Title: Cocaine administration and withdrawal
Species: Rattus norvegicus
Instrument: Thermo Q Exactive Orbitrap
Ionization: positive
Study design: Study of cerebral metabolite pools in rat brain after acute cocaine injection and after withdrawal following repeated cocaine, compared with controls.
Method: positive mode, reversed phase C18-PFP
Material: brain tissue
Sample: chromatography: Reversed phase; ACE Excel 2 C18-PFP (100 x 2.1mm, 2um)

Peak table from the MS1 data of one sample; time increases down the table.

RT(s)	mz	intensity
190	959.7	2.5e5
190	307.4	2.3e5
191	520.3	3.3e5
192	721.9	6.5e5
192	601.7	3.4e5
192	815.7	1.7e5
193	902.1	6.8e5
193	785.4	1.7e5
193	763.4	2.9e5
194	762.9	3.3e5
194	898.6	8.9e5
194	719.2	8.4e5
194	90.1	8.4e5
194	719.0	7.4e5
194	599.3	3.1e5
195	223.0	3.9e5
195	206.1	2.2e5
195	994.5	2.7e5
196	888.7	2.7e5
196	192.2	1.8e5
196	902.7	1.7e5
197	564.3	2.4e5
197	741.1	7.6e5
199	151.2	1.5e6
200	753.2	2.2e5
200	846.7	3.2e5
200	782.6	2.8e5
200	846.2	2.6e5
200	924.6	1.5e5
201	925.4	1.8e5
202	839.1	2.0e5
202	608.3	2.3e5
202	313.3	1.6e5
203	760.1	2.5e5
204	817.8	3.3e5
204	816.9	1.8e5
204	247.1	1.7e5
204	817.4	1.6e5
205	204.2	4.4e5
205	470.0	5.3e5
205	453.4	4.7e5
205	475.5	1.7e5
206	871.4	1.6e6
206	697.3	1.1e6
206	870.5	2.6e5
207	335.2	2.3e5
207	652.4	1.5e5
207	732.4	5.2e5
208	181.2	1.0e7
208	198.0	9.8e6
208	182.2	2.7e6
208	199.0	2.7e6
208	203.1	8.3e5
208	360.7	7.1e5
208	377.6	4.0e5
208	382.9	3.4e5
208	361.7	3.1e5
208	204.1	2.9e5
208	270.1	2.7e5
208	594.9	2.5e5
208	167.2	2.4e5
208	596.9	2.1e5
208	383.9	2.0e5
208	378.7	1.9e5
208	595.9	1.8e5
209	180.3	1.6e6
209	135.2	5.8e5
209	737.8	3.5e5
209	151.2	3.0e5
209	238.1	2.0e5
209	767.2	1.8e5
209	594.0	1.5e5
209	849.9	4.4e5
209	850.4	2.9e5
209	708.6	2.8e5
211	357.3	4.2e5
213	389.3	1.5e5
215	764.7	4.7e5
215	807.5	1.9e5
216	379.3	3.0e5
216	807.0	2.5e5
217	913.9	1.6e5
218	817.7	2.5e5
219	96.1	2.0e5
220	401.5	4.3e5
222	901.7	2.8e5
222	151.2	1.4e6
222	299.9	3.2e5
222	902.3	1.8e5
222	150.2	6.7e6
222	299.0	6.4e5
222	182.0	3.8e5
222	167.1	3.7e5
222	298.2	1.8e5
222	166.3	1.7e5
223	149.3	4.1e5
223	423.4	2.9e5
224	180.1	5.8e5
224	163.1	2.2e5
226	445.3	3.7e5
228	243.1	5.6e5
228	848.9	4.0e5
228	171.2	1.9e6
228	341.0	1.6e5
229	467.4	3.3e5
232	302.1	3.6e5
232	320.0	2.9e5
232	319.0	6.0e5
232	301.2	5.5e5
232	603.0	5.2e5
232	604.0	4.2e5
232	489.4	2.1e5
232	625.0	1.9e5
232	300.2	1.8e5
232	196.0	2.7e5
234	511.4	2.5e5
234	972.7	1.6e5
235	306.2	2.2e5
237	533.5	3.7e5
239	555.4	1.8e5
240	366.3	1.8e6
241	774.3	1.7e5
241	577.5	2.4e5
241	773.8	2.0e5
241	775.9	1.6e5
242	768.6	1.9e5
242	957.6	2.7e5
243	959.3	1.7e5
243	951.9	3.5e5
244	599.6	1.8e5
246	139.2	2.2e6
246	212.0	5.9e5
246	195.2	2.7e5
246	213.0	1.9e5
246	621.5	1.8e5
246	420.4	1.6e5
247	840.6	3.3e5
247	846.3	5.5e5
247	643.5	1.7e5
247	435.1	1.6e5
248	813.4	2.8e5
248	846.9	2.1e5
248	908.9	4.9e5
248	745.3	2.7e5
248	908.2	2.3e5
249	812.8	1.7e5
249	449.8	2.0e5
251	812.0	2.0e5
251	810.9	1.8e5
251	806.6	2.5e5
252	939.3	2.0e5
252	811.6	2.4e5
252	479.2	1.9e5
253	865.4	3.2e5
253	932.5	9.9e5
253	864.7	4.5e5
253	870.1	4.1e5
253	937.4	1.7e5
254	933.0	1.4e6
254	939.9	2.2e5
254	999.4	2.3e5
255	508.5	2.2e5
257	523.2	2.0e5
257	917.1	1.9e5
257	96.0	1.6e5
257	977.8	9.0e5
257	972.1	6.9e5
257	966.4	5.6e5
258	977.4	5.2e5
258	979.7	2.9e5
258	161.0	1.9e5
258	537.9	2.0e5
259	552.5	2.4e5
260	567.3	2.6e5
261	581.9	2.3e5
263	596.6	1.9e5
263	977.1	2.3e5
263	914.7	3.0e5
263	976.6	2.3e5
263	909.0	2.2e5
264	920.3	4.8e5
264	909.5	3.7e5
264	915.3	3.3e5
264	914.5	2.8e5
264	919.8	2.3e5
266	981.7	1.7e5
266	982.3	3.8e5
268	256.8	2.0e5
269	242.0	2.5e6
269	96.8	9.8e5
269	225.2	9.7e5
269	256.3	4.8e5
269	798.0	2.0e5
269	803.5	1.7e5
270	226.1	1.2e6
270	209.2	4.2e5
270	227.1	3.9e5
270	210.2	1.5e5
270	199.2	3.5e5
271	551.1	1.8e5
